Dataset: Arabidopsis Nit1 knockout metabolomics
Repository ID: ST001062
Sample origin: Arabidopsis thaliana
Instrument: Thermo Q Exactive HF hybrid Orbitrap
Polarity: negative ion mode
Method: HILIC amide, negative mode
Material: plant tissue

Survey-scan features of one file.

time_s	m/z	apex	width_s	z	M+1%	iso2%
443	100.932	1.2e6	3	-	-	-
443	344.099	3.5e5	4	-	-	-
443	231.099	3.5e5	2	-	-	-
443	128.958	2.6e6	2	-	-	-
443	315.073	2.5e6	3	1	16	-
443	244.119	1.2e6	8	-	-	-
443	226.036	1.1e6	3	1	10	-
443	339.112	5.4e5	2	-	-	-
443	169.040	4.6e5	2	-	-	-
443	495.136	3.4e5	3	-	-	-
443	214.072	2.9e5	2	-	-	-
443	113.025	2.9e5	3	-	-	-
444	322.115	1.2e6	3	-	-	-
444	142.050	1.1e6	3	-	-	-
445	323.081	3.4e5	2	-	-	-
445	398.113	2.7e5	4	-	-	-
445	216.036	2.8e6	12	1	3	-
445	233.030	1.6e6	3	1	7	-
445	154.998	1.4e6	16	-	-	-
445	553.142	1.3e6	3	1	22	-
445	100.932	1.2e6	7	-	-	-
445	223.025	7.1e5	4	-	-	-
445	179.098	6.7e5	4	-	-	-
445	63.991	5.1e5	13	-	-	-
445	147.029	4.5e5	6	-	-	-
445	174.076	4.2e5	6	-	-	-
445	217.036	4.0e5	15	-	-	-
445	329.088	3.9e5	3	-	-	-
445	215.020	3.7e5	6	-	-	-
445	218.049	3.7e5	2	-	-	-
445	127.039	3.5e5	3	-	-	-
445	242.040	3.1e5	11	-	-	-
445	388.125	3.1e5	3	-	-	-
445	227.066	3.0e5	7	-	-	-
445	89.020	2.9e5	6	-	-	-
445	208.061	2.7e5	3	-	-	-
445	145.050	2.7e5	3	-	-	-
445	62.984	2.6e5	8	-	-	-
446	85.028	2.3e6	2	1	7	-
446	129.018	1.5e6	5	-	-	-
